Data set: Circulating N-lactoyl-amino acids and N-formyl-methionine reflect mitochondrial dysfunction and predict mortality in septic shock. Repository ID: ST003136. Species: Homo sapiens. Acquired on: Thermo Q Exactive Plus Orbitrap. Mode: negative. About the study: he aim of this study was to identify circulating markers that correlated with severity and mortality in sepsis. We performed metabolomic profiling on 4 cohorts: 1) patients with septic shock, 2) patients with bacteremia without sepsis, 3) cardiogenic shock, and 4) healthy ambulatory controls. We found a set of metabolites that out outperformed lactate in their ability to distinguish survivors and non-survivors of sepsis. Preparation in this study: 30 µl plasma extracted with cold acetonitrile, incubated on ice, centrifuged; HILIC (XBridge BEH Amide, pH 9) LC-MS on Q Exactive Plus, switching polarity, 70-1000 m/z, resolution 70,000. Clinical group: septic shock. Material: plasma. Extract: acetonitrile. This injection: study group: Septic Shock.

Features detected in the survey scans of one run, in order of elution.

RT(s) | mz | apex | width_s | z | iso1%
152 | 155.046 | 9.2e4 | 12 | - | -
152 | 122.036 | 8.2e4 | 7 | - | -
152 | 347.044 | 7.7e4 | 11 | - | -
152 | 195.030 | 7.2e4 | 10 | - | -
152 | 198.966 | 7.0e4 | 5 | - | -
152 | 262.093 | 6.5e4 | 7 | - | -
153 | 129.056 | 1.3e6 | 13 | 1 | 6
153 | 71.050 | 1.1e6 | 12 | 1 | 6
153 | 328.162 | 1.1e6 | 8 | 2 | 42
153 | 125.072 | 9.6e5 | 9 | - | -
153 | 97.030 | 9.1e5 | 12 | - | -
153 | 213.086 | 7.5e5 | 8 | 2 | 23
153 | 196.994 | 6.0e5 | 12 | - | -
153 | 130.015 | 5.5e5 | 8 | - | -
153 | 85.066 | 5.4e5 | 11 | - | -
153 | 236.093 | 5.2e5 | 10 | - | -
153 | 319.140 | 4.9e5 | 8 | - | -
153 | 95.980 | 4.2e5 | 11 | - | -
153 | 241.003 | 4.1e5 | 14 | - | -
153 | 477.226 | 3.6e5 | 11 | 1 | 24
153 | 166.039 | 3.5e5 | 9 | - | -
153 | 452.279 | 3.1e5 | 7 | - | -
153 | 174.041 | 3.1e5 | 10 | - | -
153 | 259.039 | 3.0e5 | 7 | - | -
153 | 254.623 | 2.9e5 | 10 | 2 | 34
153 | 176.984 | 2.8e5 | 17 | - | -
153 | 230.013 | 2.8e5 | 11 | - | -
153 | 96.978 | 2.7e5 | 12 | - | -
153 | 232.979 | 2.6e5 | 11 | - | -
153 | 263.078 | 2.4e5 | 11 | - | -
153 | 149.082 | 2.4e5 | 10 | - | -
153 | 184.000 | 2.3e5 | 10 | - | -
153 | 179.038 | 2.2e5 | 43 | - | -
153 | 347.031 | 2.2e5 | 8 | - | -
153 | 123.902 | 2.0e5 | 39 | - | -
153 | 172.098 | 1.9e5 | 13 | - | -
153 | 166.012 | 1.8e5 | 8 | - | -
153 | 126.020 | 1.8e5 | 10 | - | -
153 | 343.140 | 1.8e5 | 11 | - | -
153 | 195.066 | 1.8e5 | 11 | - | -
153 | 341.124 | 1.8e5 | 10 | - | -
153 | 265.108 | 1.7e5 | 12 | - | -
153 | 222.027 | 1.7e5 | 8 | - | -
153 | 276.066 | 1.7e5 | 14 | - | -
153 | 106.059 | 1.6e5 | 14 | - | -
153 | 188.093 | 1.6e5 | 8 | - | -
153 | 177.113 | 1.5e5 | 9 | - | -
153 | 197.014 | 1.4e5 | 11 | - | -
153 | 128.010 | 1.3e5 | 13 | - | -
153 | 166.984 | 1.3e5 | 12 | - | -
153 | 102.020 | 1.2e5 | 18 | - | -
153 | 219.087 | 1.1e5 | 6 | - | -
153 | 241.120 | 1.1e5 | 7 | - | -
153 | 229.145 | 1.1e5 | 14 | - | -
153 | 112.041 | 1.1e5 | 14 | - | -
153 | 145.062 | 1.1e5 | 11 | - | -
153 | 168.067 | 1.0e5 | 13 | - | -
153 | 311.223 | 1.0e5 | 13 | - | -
153 | 244.976 | 1.0e5 | 7 | - | -
153 | 132.082 | 9.6e4 | 6 | - | -
153 | 256.962 | 8.9e4 | 5 | - | -
153 | 171.056 | 8.2e4 | 11 | - | -
153 | 141.056 | 7.2e4 | 9 | - | -
153 | 310.902 | 7.1e4 | 5 | - | -
153 | 241.217 | 6.7e4 | 5 | - | -
153 | 227.093 | 6.3e4 | 7 | - | -
154 | 191.075 | 1.2e6 | 11 | 1 | 9
154 | 255.233 | 1.2e6 | 12 | 1 | 18
154 | 76.970 | 1.1e6 | 12 | - | -
154 | 181.087 | 1.1e6 | 11 | - | -
154 | 209.046 | 9.5e5 | 14 | 1 | 13
154 | 283.264 | 9.2e5 | 11 | 1 | 18
154 | 206.082 | 9.1e5 | 14 | - | -
154 | 183.103 | 6.8e5 | 11 | - | -
154 | 389.092 | 6.0e5 | 12 | 1 | 14
154 | 281.249 | 5.8e5 | 11 | 1 | 23
154 | 154.947 | 5.4e5 | 11 | - | -
154 | 225.077 | 5.3e5 | 13 | - | -
154 | 403.104 | 5.2e5 | 12 | - | -
154 | 118.051 | 4.8e5 | 10 | - | -
154 | 173.957 | 4.7e5 | 11 | - | -
154 | 469.172 | 4.4e5 | 12 | 1 | 24
154 | 117.929 | 4.3e5 | 18 | - | -
154 | 511.219 | 4.2e5 | 12 | 1 | 28
154 | 245.035 | 4.2e5 | 19 | - | -
154 | 157.051 | 4.1e5 | 36 | - | -
154 | 317.124 | 3.8e5 | 11 | - | -
154 | 293.176 | 3.7e5 | 13 | 1 | 20
154 | 232.925 | 3.7e5 | 8 | - | -
154 | 88.004 | 3.5e5 | 13 | - | -
154 | 139.007 | 3.5e5 | 16 | - | -
154 | 225.125 | 3.3e5 | 11 | - | -
154 | 233.140 | 3.3e5 | 14 | - | -
154 | 185.118 | 3.1e5 | 10 | - | -
154 | 288.620 | 2.7e5 | 11 | 2 | 37
154 | 348.103 | 2.5e5 | 12 | - | -
154 | 247.045 | 2.2e5 | 8 | 2 | 47
154 | 309.207 | 2.1e5 | 17 | - | -
154 | 176.072 | 2.1e5 | 7 | - | -
154 | 185.046 | 2.0e5 | 13 | - | -
154 | 207.060 | 1.9e5 | 12 | - | -
154 | 182.032 | 1.9e5 | 10 | - | -
154 | 201.077 | 1.8e5 | 10 | - | -
154 | 269.140 | 1.8e5 | 11 | - | -
154 | 387.337 | 1.7e5 | 6 | - | -
154 | 359.114 | 1.7e5 | 10 | - | -
154 | 138.020 | 1.7e5 | 13 | - | -
154 | 254.961 | 1.6e5 | 12 | - | -
154 | 295.112 | 1.5e5 | 13 | - | -
154 | 77.007 | 1.5e5 | 12 | - | -
154 | 427.197 | 1.5e5 | 10 | - | -
154 | 439.198 | 1.4e5 | 11 | - | -
154 | 120.017 | 1.4e5 | 11 | - | -
154 | 160.077 | 1.3e5 | 12 | - | -
154 | 182.028 | 1.3e5 | 12 | - | -
154 | 140.010 | 1.3e5 | 10 | - | -
154 | 329.161 | 1.3e5 | 12 | - | -
154 | 197.045 | 1.2e5 | 22 | - | -
154 | 520.151 | 1.2e5 | 11 | - | -
154 | 275.104 | 1.2e5 | 11 | - | -
154 | 237.063 | 1.1e5 | 17 | - | -
154 | 197.093 | 1.0e5 | 16 | - | -
154 | 343.995 | 1.0e5 | 6 | - | -
154 | 227.129 | 1.0e5 | 16 | - | -
154 | 144.067 | 9.4e4 | 17 | - | -
154 | 156.001 | 9.3e4 | 19 | - | -
154 | 128.043 | 9.2e4 | 11 | - | -
154 | 197.082 | 9.1e4 | 10 | - | -
154 | 581.241 | 9.0e4 | 18 | - | -
154 | 212.104 | 8.4e4 | 7 | - | -
154 | 292.946 | 8.3e4 | 6 | - | -
154 | 224.062 | 8.3e4 | 7 | - | -
154 | 78.967 | 8.3e4 | 6 | - | -
154 | 169.051 | 8.2e4 | 14 | - | -
154 | 99.926 | 8.1e4 | 17 | - | -
154 | 199.007 | 7.7e4 | 9 | - | -
154 | 253.217 | 7.6e4 | 12 | - | -
154 | 177.980 | 7.3e4 | 6 | - | -
154 | 160.106 | 7.2e4 | 9 | - | -
154 | 161.028 | 7.2e4 | 7 | - | -
154 | 179.035 | 7.0e4 | 16 | - | -
154 | 635.247 | 6.7e4 | 7 | - | -
154 | 100.041 | 6.6e4 | 18 | - | -
154 | 197.994 | 6.4e4 | 6 | - | -
155 | 83.025 | 1.3e6 | 47 | - | -
155 | 170.082 | 6.4e5 | 13 | - | -
155 | 75.009 | 5.2e5 | 17 | - | -
155 | 203.129 | 5.1e5 | 13 | - | -
155 | 135.031 | 4.9e5 | 8 | - | -
155 | 315.042 | 3.1e5 | 12 | - | -
155 | 157.025 | 2.9e5 | 10 | - | -
155 | 208.062 | 2.8e5 | 16 | - | -
155 | 99.045 | 2.6e5 | 19 | - | -
155 | 108.022 | 2.3e5 | 14 | - | -
155 | 175.025 | 2.3e5 | 13 | - | -
155 | 187.098 | 2.3e5 | 17 | - | -
155 | 180.030 | 2.1e5 | 11 | - | -
155 | 169.087 | 2.0e5 | 8 | - | -
155 | 265.145 | 2.0e5 | 12 | - | -
155 | 148.044 | 1.8e5 | 8 | - | -
155 | 279.233 | 1.8e5 | 12 | - | -
155 | 178.018 | 1.7e5 | 16 | - | -
155 | 263.150 | 1.6e5 | 12 | - | -
155 | 127.076 | 1.5e5 | 16 | - | -
155 | 171.103 | 1.4e5 | 10 | - | -
155 | 461.219 | 1.4e5 | 8 | - | -
155 | 114.999 | 1.2e5 | 11 | - | -
155 | 413.182 | 1.2e5 | 8 | - | -
155 | 336.160 | 1.2e5 | 8 | - | -
155 | 135.945 | 1.1e5 | 10 | - | -
155 | 253.108 | 1.1e5 | 8 | - | -
155 | 179.071 | 9.5e4 | 13 | - | -
155 | 326.999 | 8.5e4 | 10 | - | -
155 | 150.002 | 8.4e4 | 8 | - | -
155 | 215.056 | 7.9e4 | 17 | - | -
155 | 190.051 | 7.9e4 | 5 | - | -
155 | 211.098 | 7.1e4 | 16 | - | -
155 | 127.999 | 6.5e4 | 14 | - | -
155 | 304.113 | 6.3e4 | 5 | - | -
155 | 153.019 | 6.1e4 | 11 | - | -
155 | 325.184 | 5.8e4 | 10 | - | -
155 | 134.047 | 5.6e4 | 27 | - | -
157 | 505.110 | 9.9e5 | 11 | 1 | 25
157 | 584.113 | 9.4e5 | 7 | 1 | 24
157 | 230.049 | 6.8e5 | 11 | - | -
157 | 305.161 | 5.6e5 | 12 | 1 | 17
157 | 232.029 | 4.9e5 | 11 | - | -
157 | 347.082 | 3.8e5 | 12 | - | -
157 | 214.145 | 3.4e5 | 11 | - | -
157 | 180.034 | 2.8e5 | 13 | - | -
157 | 374.082 | 2.8e5 | 12 | - | -
157 | 138.986 | 2.7e5 | 14 | - | -
157 | 202.109 | 2.3e5 | 13 | - | -
157 | 113.061 | 2.2e5 | 16 | - | -
157 | 155.071 | 2.1e5 | 10 | - | -
157 | 153.056 | 1.7e5 | 12 | - | -
157 | 268.029 | 1.7e5 | 13 | - | -
157 | 185.082 | 1.6e5 | 14 | - | -
157 | 285.207 | 1.6e5 | 12 | - | -
157 | 246.153 | 1.4e5 | 8 | - | -
157 | 429.213 | 1.4e5 | 12 | - | -
157 | 186.077 | 1.3e5 | 14 | - | -
157 | 181.037 | 1.3e5 | 11 | - | -
157 | 93.035 | 1.1e5 | 20 | - | -
157 | 511.110 | 1.1e5 | 12 | - | -
157 | 497.276 | 1.0e5 | 10 | - | -
157 | 227.202 | 9.8e4 | 13 | - | -
157 | 283.109 | 9.8e4 | 10 | - | -
157 | 413.218 | 9.7e4 | 16 | - | -
157 | 385.151 | 9.6e4 | 10 | - | -
157 | 514.285 | 9.5e4 | 12 | - | -
157 | 214.109 | 9.4e4 | 17 | - | -
157 | 180.016 | 9.0e4 | 11 | - | -
157 | 283.166 | 8.7e4 | 11 | - | -
157 | 218.031 | 7.6e4 | 10 | - | -
157 | 125.900 | 7.5e4 | 22 | - | -
157 | 79.957 | 7.4e4 | 13 | - | -
157 | 190.033 | 7.1e4 | 6 | - | -
157 | 158.046 | 7.0e4 | 11 | - | -
158 | 85.005 | 1.1e6 | 72 | - | -
158 | 444.135 | 1.1e6 | 12 | 1 | 30
158 | 192.067 | 9.9e5 | 16 | 1 | 17
158 | 143.035 | 8.9e5 | 18 | - | -
158 | 159.066 | 6.8e5 | 14 | - | -
158 | 619.252 | 4.9e5 | 12 | 1 | 40
158 | 158.950 | 4.6e5 | 12 | - | -
158 | 166.051 | 3.6e5 | 12 | - | -
158 | 71.014 | 3.6e5 | 16 | - | -
158 | 115.945 | 3.5e5 | 12 | - | -
158 | 96.009 | 3.0e5 | 22 | - | -
158 | 626.163 | 2.8e5 | 10 | 1 | 29
158 | 112.004 | 2.8e5 | 13 | - | -
158 | 189.113 | 2.7e5 | 12 | - | -
158 | 686.200 | 2.5e5 | 10 | - | -
158 | 245.093 | 2.2e5 | 10 | - | -
158 | 201.113 | 2.2e5 | 16 | - | -
158 | 243.018 | 2.2e5 | 18 | - | -
158 | 232.101 | 2.1e5 | 11 | - | -
158 | 198.065 | 2.1e5 | 11 | - | -
158 | 183.030 | 1.7e5 | 16 | - | -
158 | 479.095 | 1.7e5 | 19 | - | -
158 | 112.999 | 1.3e5 | 16 | - | -
158 | 283.086 | 1.3e5 | 16 | - | -
158 | 404.107 | 1.3e5 | 10 | - | -
158 | 570.127 | 1.2e5 | 14 | - | -
158 | 182.090 | 1.2e5 | 11 | - | -
158 | 183.061 | 1.1e5 | 10 | - | -
158 | 116.035 | 1.1e5 | 12 | - | -
158 | 493.281 | 8.7e4 | 11 | - | -
158 | 241.084 | 8.0e4 | 8 | - | -
158 | 215.046 | 7.1e4 | 7 | - | -
158 | 111.009 | 7.0e4 | 10 | - | -
158 | 215.093 | 6.8e4 | 10 | - | -
159 | 85.030 | 5.2e5 | 27 | - | -
159 | 229.083 | 3.3e5 | 10 | - | -
159 | 317.053 | 3.3e5 | 12 | - | -
159 | 139.004 | 2.8e5 | 12 | - | -
159 | 94.030 | 2.6e5 | 10 | - | -
159 | 666.173 | 2.4e5 | 10 | - | -
159 | 136.052 | 2.1e5 | 14 | - | -
159 | 199.098 | 2.1e5 | 18 | - | -
159 | 283.192 | 1.4e5 | 14 | - | -
159 | 289.104 | 1.4e5 | 11 | - | -
159 | 178.073 | 1.3e5 | 8 | - | -
159 | 200.986 | 1.1e5 | 14 | - | -
159 | 164.035 | 9.7e4 | 12 | - | -
159 | 181.062 | 9.3e4 | 8 | - | -
159 | 592.110 | 7.8e4 | 7 | - | -
160 | 197.032 | 9.4e5 | 10 | - | -
160 | 118.041 | 5.1e5 | 11 | - | -
160 | 142.062 | 5.1e5 | 10 | - | -
160 | 131.035 | 4.9e5 | 14 | - | -
160 | 510.107 | 4.8e5 | 14 | - | -
160 | 92.023 | 4.4e5 | 10 | - | -
160 | 114.020 | 3.6e5 | 28 | - | -
160 | 177.040 | 2.9e5 | 14 | - | -
160 | 239.023 | 2.8e5 | 7 | - | -
160 | 165.078 | 2.8e5 | 10 | - | -
160 | 117.051 | 2.6e5 | 10 | - | -
160 | 149.045 | 2.0e5 | 11 | - | -
160 | 323.019 | 1.8e5 | 14 | - | -
160 | 221.012 | 1.6e5 | 6 | - | -
160 | 233.066 | 1.5e5 | 10 | - | -
160 | 234.114 | 1.2e5 | 8 | - | -
160 | 161.056 | 1.0e5 | 16 | - | -
160 | 275.082 | 1.0e5 | 12 | - | -
160 | 263.059 | 9.3e4 | 7 | - | -
160 | 89.043 | 8.8e4 | 13 | - | -
160 | 105.019 | 8.4e4 | 12 | - | -
160 | 109.029 | 8.1e4 | 23 | - | -
160 | 672.193 | 7.7e4 | 6 | - | -
160 | 219.050 | 7.7e4 | 11 | - | -
160 | 119.025 | 7.2e4 | 11 | - | -
160 | 446.291 | 6.7e4 | 17 | - | -
161 | 126.067 | 1.3e6 | 10 | 1 | 5
161 | 185.068 | 1.0e6 | 10 | 1 | 7
161 | 489.079 | 5.2e5 | 11 | 1 | 27
161 | 95.014 | 3.5e5 | 12 | - | -
161 | 246.081 | 2.1e5 | 11 | - | -
161 | 111.082 | 1.4e5 | 8 | - | -
161 | 155.035 | 1.3e5 | 16 | - | -
161 | 187.061 | 1.3e5 | 17 | - | -
161 | 136.040 | 1.2e5 | 14 | - | -
161 | 219.124 | 1.2e5 | 18 | - | -
161 | 467.255 | 9.9e4 | 41 | - | -
161 | 154.062 | 9.2e4 | 13 | - | -
161 | 139.015 | 9.0e4 | 8 | - | -
161 | 181.000 | 8.6e4 | 13 | - | -
163 | 269.151 | 9.1e5 | 18 | 1 | 16
163 | 125.036 | 6.0e5 | 10 | - | -
163 | 162.023 | 4.8e5 | 11 | - | -
163 | 173.045 | 4.5e5 | 22 | - | -
163 | 171.066 | 3.0e5 | 18 | - | -
163 | 227.087 | 2.3e5 | 14 | - | -
163 | 204.051 | 2.2e5 | 14 | - | -
163 | 199.047 | 1.9e5 | 8 | - | -
163 | 164.002 | 1.8e5 | 16 | - | -
163 | 137.987 | 1.2e5 | 11 | - | -
163 | 194.046 | 8.0e4 | 7 | - | -
163 | 194.906 | 6.5e4 | 7 | - | -
163 | 105.038 | 6.4e4 | 12 | - | -
164 | 161.082 | 6.9e5 | 18 | - | -
164 | 125.024 | 5.2e5 | 16 | - | -
164 | 213.017 | 4.5e5 | 12 | - | -
164 | 250.109 | 3.7e5 | 8 | 1 | 16
164 | 123.045 | 3.5e5 | 11 | - | -
164 | 165.092 | 2.7e5 | 20 | - | -
164 | 215.015 | 2.0e5 | 11 | - | -
164 | 249.038 | 1.8e5 | 10 | - | -
164 | 650.178 | 1.3e5 | 8 | - | -
164 | 113.996 | 1.2e5 | 16 | - | -
164 | 365.110 | 1.2e5 | 6 | - | -
164 | 243.081 | 1.0e5 | 8 | - | -
164 | 345.083 | 9.1e4 | 6 | - | -
164 | 284.045 | 8.9e4 | 11 | - | -
164 | 177.077 | 8.7e4 | 11 | - | -
164 | 230.078 | 7.4e4 | 19 | - | -
164 | 352.104 | 7.3e4 | 10 | - | -
164 | 317.099 | 7.2e4 | 11 | - | -
164 | 349.243 | 6.8e4 | 13 | - | -
165 | 300.040 | 1.3e6 | 29 | 1 | 11
165 | 183.016 | 8.1e5 | 10 | - | -
165 | 128.035 | 6.9e5 | 22 | - | -
165 | 205.035 | 4.8e5 | 8 | - | -
165 | 257.078 | 4.7e5 | 11 | - | -
165 | 110.036 | 4.5e5 | 11 | - | -
165 | 160.044 | 2.5e5 | 11 | - | -
165 | 169.012 | 2.5e5 | 14 | - | -
165 | 155.021 | 2.0e5 | 8 | - | -
165 | 219.037 | 1.9e5 | 11 | - | -
165 | 252.072 | 1.2e5 | 8 | - | -
165 | 190.994 | 1.1e5 | 7 | - | -
165 | 290.078 | 9.7e4 | 11 | - | -
165 | 208.029 | 9.4e4 | 7 | - | -
165 | 74.025 | 9.3e4 | 16 | - | -
165 | 265.057 | 6.5e4 | 7 | - | -
165 | 194.004 | 6.5e4 | 6 | - | -
165 | 102.064 | 6.0e4 | 12 | - | -
165 | 158.939 | 5.4e4 | 8 | - | -
166 | 197.022 | 1.2e6 | 8 | 1 | 7
166 | 73.041 | 6.6e5 | 16 | - | -
166 | 293.055 | 5.1e5 | 7 | 1 | 9
166 | 126.031 | 3.2e5 | 10 | - | -
166 | 117.059 | 3.0e5 | 19 | - | -
166 | 425.120 | 2.5e5 | 7 | - | -
166 | 249.062 | 2.3e5 | 11 | - | -
166 | 96.970 | 2.0e5 | 8 | - | -
166 | 199.038 | 2.0e5 | 7 | - | -
166 | 127.001 | 1.6e5 | 11 | - | -
166 | 172.022 | 1.6e5 | 12 | - | -
166 | 117.098 | 1.2e5 | 14 | - | -
166 | 203.042 | 1.0e5 | 6 | - | -
166 | 174.023 | 9.2e4 | 11 | - | -
166 | 129.031 | 8.8e4 | 11 | - | -
166 | 86.970 | 8.8e4 | 7 | - | -
166 | 221.999 | 8.1e4 | 7 | - | -
166 | 598.123 | 7.8e4 | 7 | - | -
166 | 117.063 | 7.4e4 | 6 | - | -
166 | 201.035 | 6.3e4 | 7 | - | -
167 | 364.090 | 7.5e5 | 6 | 1 | 14
167 | 143.108 | 6.9e5 | 22 | 1 | 11
167 | 153.042 | 4.5e5 | 8 | - | -
167 | 197.007 | 4.1e5 | 8 | - | -
167 | 220.098 | 3.1e5 | 31 | - | -
167 | 329.088 | 2.3e5 | 8 | - | -
167 | 381.092 | 1.5e5 | 5 | - | -
167 | 176.039 | 1.4e5 | 16 | - | -
167 | 189.017 | 1.3e5 | 6 | - | -
167 | 232.024 | 1.3e5 | 7 | - | -
167 | 277.033 | 1.1e5 | 7 | - | -
167 | 290.071 | 1.0e5 | 14 | - | -
167 | 203.027 | 1.0e5 | 8 | - | -
167 | 229.002 | 8.2e4 | 12 | - | -
169 | 200.017 | 3.9e5 | 8 | - | -
169 | 342.080 | 2.6e5 | 6 | - | -
169 | 86.025 | 2.6e5 | 28 | - | -
169 | 210.088 | 2.5e5 | 10 | - | -
169 | 134.895 | 2.4e5 | 10 | - | -
169 | 184.987 | 1.6e5 | 12 | - | -
169 | 335.077 | 1.0e5 | 6 | - | -
